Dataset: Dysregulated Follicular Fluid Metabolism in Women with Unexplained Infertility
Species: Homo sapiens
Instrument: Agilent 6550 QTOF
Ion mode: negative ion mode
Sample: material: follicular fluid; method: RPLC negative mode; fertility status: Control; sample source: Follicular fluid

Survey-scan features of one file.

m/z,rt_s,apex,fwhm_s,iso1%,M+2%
332.9899,350,9.6e2,21,-,-
436.1457,350,6.7e2,27,-,-
132.9899,350,5.7e2,25,-,-
463.0792,352,1.9e3,17,-,-
366.9986,352,1.6e3,11,-,-
328.9893,352,1.2e3,23,-,-
722.4698,352,1.2e3,20,57,-
428.9962,352,1.2e3,22,-,-
636.2873,352,1.0e3,25,-,-
456.9982,352,9.8e2,43,-,-
471.1574,352,9.3e2,27,-,-
270.9876,352,8.4e2,32,-,-
225.8412,352,7.6e2,20,-,-
407.1678,352,7.4e2,24,-,-
806.3944,352,7.1e2,13,-,-
467.0062,353,1.3e3,38,-,-
179.8396,353,1.2e3,186,-,-
493.0094,353,1.1e3,15,-,-
525.2681,353,9.1e2,28,-,-
523.0187,353,8.8e2,36,-,-
511.2168,353,8.8e2,29,-,-
599.2454,353,8.1e2,8,-,-
140.9503,353,6.9e2,48,-,-
146.9852,353,6.6e2,22,-,-
465.0840,355,1.2e3,8,-,-
481.2348,358,1.8e3,13,-,-
207.8335,358,1.3e3,142,-,-
453.1292,358,1.2e3,57,-,-
255.1567,358,1.2e3,45,-,-
862.4739,358,9.2e2,19,-,-
377.2305,358,6.8e2,14,-,-
206.9849,358,4.9e2,19,-,-
857.4038,360,1.7e3,23,46,-
432.2167,360,1.1e3,22,-,-
188.9957,360,7.7e2,22,-,-
879.3868,360,6.7e2,11,-,-
321.1665,360,6.6e2,32,-,-
547.1979,363,3.6e3,19,33,-
329.2296,363,3.3e3,48,19,-
560.2751,363,1.7e3,20,42,-
